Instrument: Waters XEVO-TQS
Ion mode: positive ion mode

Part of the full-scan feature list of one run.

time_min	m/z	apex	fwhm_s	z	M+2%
0.17	759.595	3.3e7	15	-	-
0.17	487.237	3.3e7	13	-	-
0.21	362.602	3.3e7	23	-	-
0.21	759.275	3.2e7	9	-	-
0.23	759.531	3.4e7	11	-	-
0.27	611.609	3.4e7	13	-	-
0.29	459.647	3.9e7	13	-	-
0.29	612.121	3.4e7	11	-	-
0.30	759.211	3.4e7	14	-	-
0.40	326.882	3.8e7	25	-	-
0.40	327.138	3.6e7	7	-	-
0.40	611.673	3.5e7	18	-	-
0.40	327.202	3.3e7	13	-	-
0.44	326.754	3.6e7	8	-	-
0.48	142.186	3.9e7	24	-	-
0.48	611.865	3.6e7	18	-	-
0.53	763.371	4.4e7	47	-	-
0.53	762.411	4.1e7	11	-	-
0.55	141.674	3.6e7	8	-	-
0.55	759.787	3.6e7	25	-	-
0.55	763.883	3.4e7	9	-	-
0.57	763.435	4.1e7	38	-	-
0.57	763.755	3.8e7	19	-	-
0.57	141.802	3.7e7	21	-	-
0.57	694.436	3.6e7	6	-	-
0.57	763.691	3.4e7	5	-	-
0.59	835.378	4.6e7	51	-	-
0.59	141.994	4.1e7	37	-	-
0.59	759.659	3.4e7	6	-	-
0.61	763.563	3.7e7	26	-	-
0.63	141.930	4.3e7	37	-	-
0.63	142.122	4.0e7	32	-	-
0.67	835.442	3.9e7	27	-	-
0.67	141.738	3.6e7	24	-	-
0.67	326.754	3.5e7	9	-	-
0.67	611.737	3.5e7	10	-	-
0.69	140.521	6.7e7	41	-	-
0.69	142.058	4.3e7	34	-	-
0.69	763.627	3.6e7	15	-	-
0.70	141.866	4.4e7	24	-	-
0.72	611.417	3.7e7	55	-	-
0.76	763.499	4.3e7	23	-	-
0.78	326.818	3.4e7	7	-	-
0.78	759.723	3.3e7	10	-	-
0.84	611.737	3.5e7	25	-	-
0.88	694.436	3.7e7	9	-	-
0.90	611.545	3.4e7	29	-	-
0.91	759.787	3.6e7	27	-	-
0.93	612.057	3.6e7	31	-	-
0.93	611.801	3.6e7	32	-	-
0.93	759.467	3.3e7	11	-	-
0.93	759.275	3.3e7	16	-	-
0.95	611.481	3.7e7	22	-	-
0.95	759.659	3.4e7	5	-	-
0.95	486.981	3.4e7	8	-	-
0.99	752.426	4.0e7	39	-	-
1.03	759.339	3.3e7	11	-	-
1.05	733.608	3.4e7	8	-	-
1.09	487.301	3.3e7	7	-	-
1.10	326.561	3.6e7	43	-	-
1.10	759.595	3.5e7	33	-	-
1.10	831.794	3.3e7	16	-	-
1.12	611.865	3.7e7	30	-	-
1.12	759.979	3.3e7	19	-	-
1.12	611.353	3.3e7	8	-	-
1.16	327.138	4.0e7	40	-	-
1.20	326.882	4.1e7	40	-	-
1.20	326.946	3.8e7	39	-	-
1.20	759.211	3.7e7	26	-	-
1.20	326.498	3.6e7	19	-	-
1.20	832.050	3.3e7	11	-	-
1.20	327.266	3.3e7	15	-	-
1.22	759.915	3.6e7	30	-	-
1.24	714.342	3.9e7	11	-	-
1.24	737.001	3.1e7	9	-	-
1.30	459.711	3.0e7	5	-	-
1.35	758.763	4.2e7	13	-	-
1.35	611.353	3.7e7	9	-	-
1.35	611.225	3.6e7	11	-	-
1.35	759.531	3.4e7	11	-	-
1.35	759.979	3.3e7	11	-	-
1.37	611.289	3.6e7	10	-	-
1.37	686.243	3.5e7	11	-	-
1.37	611.417	3.5e7	13	-	-
1.37	611.481	3.4e7	13	-	-
1.37	759.915	3.3e7	11	-	-
1.39	611.993	3.7e7	10	-	-
1.39	759.147	3.4e7	13	-	-
1.39	611.673	3.3e7	10	-	-
1.39	611.929	3.3e7	9	-	-
1.39	611.609	3.3e7	10	-	-
1.39	831.858	3.1e7	14	-	-
1.41	716.070	4.4e7	29	-	-
1.41	611.801	3.5e7	10	-	-
1.41	612.057	3.5e7	10	-	-
1.41	760.043	3.3e7	13	-	-
1.41	759.467	3.2e7	10	-	-
1.43	611.737	3.5e7	11	-	-
1.43	612.121	3.4e7	6	-	-
1.43	759.787	3.3e7	13	-	-
1.43	759.403	3.2e7	9	-	-
1.45	714.342	4.1e7	10	-	-
1.45	474.242	3.2e7	9	-	-
1.45	759.211	3.2e7	13	-	-
1.45	759.275	3.2e7	10	-	-
1.47	715.942	4.2e7	32	-	-
1.47	716.134	3.7e7	7	-	-
1.47	611.545	3.4e7	11	-	-
1.52	474.178	3.6e7	7	-	-
1.54	486.917	6.1e7	48	-	-
1.54	487.109	5.9e7	27	-	-
1.54	487.429	5.7e7	31	-	-
1.54	486.981	5.5e7	32	-	-
1.54	487.493	5.4e7	21	-	-
1.54	487.557	5.4e7	6	-	-
1.54	485.764	5.1e7	6	-	-
1.54	459.711	5.1e7	6	-	-
1.54	459.775	4.1e7	5	-	-
1.54	487.685	3.9e7	5	-	-
1.54	515.786	3.9e7	9	-	-
1.54	474.114	3.5e7	18	-	-
1.56	459.647	7.5e7	8	-	-
1.56	487.237	6.3e7	16	-	-
1.56	487.301	6.2e7	24	-	-
1.56	487.365	6.2e7	22	-	-
1.56	487.045	6.1e7	43	-	-
1.56	487.173	6.0e7	42	-	-
1.56	457.727	5.7e7	40	-	-
1.56	487.621	5.6e7	5	-	-
1.56	326.498	3.7e7	22	-	-
1.56	126.052	3.6e7	7	-	-
1.56	125.924	3.2e7	6	-	-
1.56	326.433	2.9e7	5	-	-
1.58	362.602	5.3e7	35	-	-
1.58	359.594	4.7e7	27	-	-
1.58	362.666	4.0e7	5	-	-
1.58	240.010	3.8e7	7	-	-
1.58	125.732	3.6e7	5	-	-
1.58	125.860	3.6e7	7	-	-
1.58	125.796	3.5e7	5	-	-
1.58	126.180	3.1e7	5	-	-
1.60	240.202	4.7e7	5	-	-
1.60	240.138	4.4e7	7	-	-
1.60	334.692	4.4e7	6	-	-
1.60	240.330	4.2e7	6	-	-
1.60	240.074	4.0e7	9	-	-
1.60	240.458	4.0e7	6	-	-
1.60	240.266	3.9e7	7	-	-
1.60	240.394	3.8e7	5	-	-
1.60	239.946	3.7e7	6	-	-
1.60	125.988	3.3e7	6	-	-
1.62	305.628	4.3e7	10	-	-
1.71	408.949	3.1e7	8	-	-
1.71	686.371	2.9e7	9	-	-
1.71	409.333	2.8e7	7	-	-
1.71	686.435	2.8e7	6	-	-
1.73	757.419	3.2e7	11	-	-
1.73	409.269	2.9e7	7	-	-
1.73	694.564	2.9e7	8	-	-
1.75	759.339	3.3e7	10	-	-
1.75	409.013	3.2e7	7	-	-
1.75	409.077	2.8e7	11	-	-
1.75	408.885	2.7e7	6	-	-
1.77	831.730	3.4e7	9	-	-
1.77	752.746	3.1e7	7	-	-
1.77	752.810	3.1e7	9	-	-
1.77	760.171	2.8e7	9	-	-
1.79	736.937	5.0e7	127	-	-
1.79	752.426	5.0e7	85	-	-
1.79	752.490	4.4e7	31	-	-
1.79	737.257	3.8e7	26	-	-
1.79	752.554	3.6e7	26	-	-
1.81	736.745	5.0e7	123	-	-
1.81	737.129	4.5e7	114	-	-
1.81	831.986	3.4e7	49	-	-
1.81	612.185	3.2e7	21	-	-
1.83	736.873	4.7e7	125	-	-
1.83	515.786	4.3e7	14	-	-
1.83	737.513	4.0e7	17	-	-
1.85	737.065	5.1e7	114	-	-
1.85	737.001	5.1e7	122	-	-
1.85	737.961	4.8e7	13	-	-
1.85	736.809	4.7e7	127	-	-
1.85	487.109	4.6e7	169	-	-
1.85	737.705	4.6e7	16	-	-
1.85	736.617	4.5e7	109	-	-
1.85	486.917	4.5e7	145	-	-
1.85	738.025	4.4e7	15	-	-
1.85	736.680	4.4e7	121	-	-
1.85	737.641	4.4e7	16	-	-
1.85	486.981	4.2e7	161	-	-
1.85	737.577	4.2e7	17	-	-
1.85	736.553	4.2e7	37	-	-
1.85	737.897	4.1e7	17	-	-
1.85	737.769	4.1e7	18	-	-
1.85	737.449	4.0e7	16	-	-
1.85	737.193	4.0e7	40	-	-
1.85	738.089	4.0e7	11	-	-
1.85	737.833	3.9e7	16	-	-
1.85	831.794	3.9e7	32	-	-
1.85	485.764	3.8e7	9	-	-
1.85	737.385	3.7e7	15	-	-
1.85	759.403	3.6e7	31	-	-
1.85	737.321	3.6e7	19	-	-
1.85	487.621	3.5e7	8	-	-
1.85	736.488	3.5e7	23	-	-
1.87	712.486	3.3e7	14	-	-
1.89	831.666	3.3e7	19	-	-
1.92	832.050	3.7e7	31	-	-
1.92	733.992	3.4e7	17	-	-
1.92	760.043	3.4e7	32	-	-
1.94	759.339	3.4e7	45	-	-
1.94	832.114	3.4e7	24	-	-
1.96	327.266	3.8e7	149	-	-
2.00	712.422	3.7e7	126	-	-
2.00	733.864	3.6e7	9	-	-
2.02	733.672	4.6e7	171	-	-
2.08	716.262	3.2e7	18	-	-
2.15	515.786	3.0e7	8	-	-
2.17	485.764	3.0e7	11	-	-
2.19	457.727	4.0e7	113	-	-
2.29	833.714	3.1e7	14	-	-
2.30	831.730	3.4e7	32	-	-
2.30	832.050	3.2e7	15	-	-
2.30	833.330	3.1e7	23	-	-
2.34	833.266	3.1e7	18	-	-
2.38	833.458	3.1e7	16	-	-
2.38	327.330	3.0e7	9	-	-
2.40	362.602	3.8e7	138	-	-
2.46	515.786	2.9e7	10	-	-
2.53	485.764	3.2e7	9	-	-
2.55	733.608	5.0e7	173	-	-
2.55	733.864	4.5e7	120	-	-
2.55	733.928	4.4e7	78	-	-
2.55	733.800	4.4e7	166	-	-
2.55	734.056	3.4e7	31	-	-
2.61	831.922	3.8e7	159	-	-
2.61	737.193	3.3e7	25	-	-
2.65	831.794	3.2e7	34	-	-
2.67	831.858	3.4e7	72	-	-
2.70	831.666	3.2e7	10	-	-
2.76	515.786	2.9e7	13	-	-
2.78	612.249	3.0e7	9	-	-
2.91	832.370	3.0e7	19	-	-
2.93	686.371	3.3e7	10	-	-
2.95	716.262	3.6e7	49	-	-
2.97	832.114	3.2e7	18	-	-
2.99	833.522	3.0e7	25	-	-
3.07	832.434	3.4e7	27	-	-
3.14	737.193	3.3e7	21	-	-
3.26	759.211	3.7e7	159	-	-
3.29	759.339	3.6e7	105	-	-
3.29	757.419	3.2e7	29	-	-
3.33	831.986	3.3e7	85	-	-
3.35	760.171	2.9e7	9	-	-
3.39	832.050	3.3e7	71	-	-
3.39	734.120	3.1e7	16	-	-
3.39	485.764	2.9e7	9	-	-
3.41	833.202	3.2e7	8	-	-
3.41	694.500	3.1e7	24	-	-
3.41	832.114	3.1e7	31	-	-
3.41	612.249	3.1e7	13	-	-
3.41	459.711	3.0e7	16	-	-
3.45	833.394	3.2e7	9	-	-
3.48	359.594	4.0e7	9	-	-
3.54	733.992	3.8e7	73	-	-
3.54	734.056	3.2e7	22	-	-
3.56	752.426	3.0e7	9	-	-
3.71	716.006	7.1e7	115	-	-
3.71	714.278	3.6e7	5	-	-
3.73	714.534	1.3e8	119	-	-
3.73	715.174	1.3e8	117	-	-
3.73	714.470	1.3e8	117	-	-
3.73	715.238	1.2e8	98	-	-
3.73	715.366	1.1e8	24	-	-
3.73	715.302	1.1e8	117	-	-
3.73	715.430	1.0e8	18	-	-
3.73	715.494	1.0e8	22	-	-
3.73	715.686	8.5e7	22	-	-
3.73	715.750	8.0e7	23	-	-
3.73	715.942	7.9e7	24	-	-
3.73	715.878	7.7e7	115	-	-
3.73	715.814	7.5e7	115	-	-
3.73	716.070	7.1e7	17	-	-
3.73	714.342	6.9e7	119	-	-
3.73	716.134	6.6e7	23	-	-
3.73	716.198	6.1e7	112	-	-
3.73	716.262	5.4e7	8	-	-
3.73	716.326	4.6e7	7	-	-
3.73	485.764	3.5e7	19	-	-
3.77	536.013	3.6e7	23	-	-
3.77	515.786	3.4e7	26	-	-
3.79	535.821	3.9e7	13	-	-
3.79	535.757	3.7e7	13	-	-
3.79	759.275	3.5e7	157	-	-
3.79	535.693	3.3e7	14	-	-
3.79	612.313	3.1e7	21	-	-
3.81	733.928	4.5e7	64	-	-
3.81	733.992	4.1e7	21	-	-
3.81	734.056	3.8e7	14	-	-
3.81	535.949	3.5e7	17	-	-
3.81	833.330	3.2e7	7	-	-
3.81	535.629	3.1e7	8	-	-
3.83	535.885	3.8e7	16	-	-
3.83	612.249	3.7e7	26	-	-
3.83	686.307	3.6e7	149	-	-
3.83	831.794	3.3e7	35	-	-
3.85	612.185	4.0e7	127	-	-
3.85	536.141	3.6e7	8	-	-
3.85	536.077	3.4e7	19	-	-
3.85	408.949	3.4e7	7	-	-
3.85	536.205	3.2e7	10	-	-
3.87	733.736	4.6e7	169	-	-
3.87	611.353	4.6e7	206	-	-
3.87	409.077	3.4e7	9	-	-
3.88	487.557	3.7e7	30	-	-
3.88	833.202	3.2e7	18	-	-
3.94	686.371	3.4e7	45	-	-
3.96	457.727	3.8e7	9	-	-
3.96	759.595	3.7e7	168	-	-
4.02	760.107	3.5e7	166	-	-
4.02	832.050	3.3e7	56	-	-
4.02	149.740	3.3e7	6	-	-
4.02	149.932	3.2e7	16	-	-
4.02	149.804	3.2e7	6	-	-
4.07	485.764	3.5e7	7	-	-
4.13	359.594	3.6e7	8	-	-
4.13	831.858	3.4e7	81	-	-
4.17	712.422	3.7e7	78	-	-
4.17	831.794	3.3e7	16	-	-
4.21	487.557	3.2e7	13	-	-
4.25	752.298	5.1e7	311	-	-
4.28	716.390	4.8e7	26	-	-
4.28	737.193	4.2e7	69	-	-
4.28	737.513	4.2e7	21	-	-
4.28	737.449	4.2e7	29	-	-
4.28	752.426	4.1e7	62	-	-
4.28	737.577	4.1e7	16	-	-
4.28	738.025	3.8e7	11	-	-
4.28	737.961	3.7e7	25	-	-
4.28	612.185	3.6e7	63	-	-
4.28	752.490	3.3e7	15	-	-
4.30	752.362	4.6e7	139	-	-
4.30	737.897	4.1e7	25	-	-
4.30	737.705	3.9e7	17	-	-
4.30	737.833	3.7e7	22	-	-
4.30	737.385	3.4e7	5	-	-
4.30	737.321	3.3e7	27	-	-
4.32	737.769	3.7e7	19	-	-
4.32	737.641	3.7e7	19	-	-
4.32	832.114	3.4e7	14	-	-
4.34	716.262	6.6e7	43	-	-
4.34	714.278	5.1e7	27	-	-
4.36	716.326	5.8e7	34	-	-
4.36	716.454	4.1e7	24	-	-
4.36	831.986	3.5e7	22	-	-
4.38	831.730	3.4e7	53	-	-
4.40	832.434	3.7e7	9	-	-
4.44	736.680	4.5e7	55	-	-
4.44	736.553	4.0e7	56	-	-
4.44	737.257	3.9e7	25	-	-
4.44	831.858	3.4e7	8	-	-
4.46	738.089	3.3e7	7	-	-
4.47	737.385	3.6e7	16	-	-
4.49	832.562	3.5e7	35	-	-
4.51	733.928	3.3e7	7	-	-
4.53	733.800	3.8e7	29	-	-
4.53	759.339	3.3e7	26	-	-
4.53	832.114	3.2e7	10	-	-
4.55	831.922	3.4e7	15	-	-
4.59	831.794	3.3e7	11	-	-
4.61	733.992	3.5e7	21	-	-
4.63	831.986	3.7e7	32	-	-
4.65	686.307	3.3e7	11	-	-
4.67	832.434	3.1e7	7	-	-
4.72	733.928	3.5e7	16	-	-
4.74	457.727	3.9e7	21	-	-
4.82	831.666	3.0e7	9	-	-
4.86	759.467	3.7e7	212	-	-
4.99	759.595	3.5e7	38	-	-
4.99	832.050	3.4e7	9	-	-
4.99	151.725	3.4e7	26	-	-
5.01	733.992	3.4e7	8	-	-
5.05	686.307	3.5e7	93	-	-
5.08	149.740	6.3e7	90	-	-
5.08	149.804	6.0e7	99	-	-
5.08	151.917	3.9e7	21	-	-
5.10	149.996	6.3e7	93	-	-
5.10	149.612	5.8e7	85	-	-
5.10	149.548	5.3e7	71	-	-
5.10	149.420	3.9e7	25	-	-
5.10	151.853	3.8e7	25	-	-
5.10	152.045	3.6e7	27	-	-
5.10	150.253	3.5e7	30	-	-
5.10	152.109	3.5e7	19	-	-
5.12	149.932	6.7e7	72	-	-
5.12	150.125	6.2e7	94	-	-
5.12	150.189	5.1e7	71	-	-
5.12	149.484	4.7e7	50	-	-
5.12	359.594	3.8e7	6	-	-
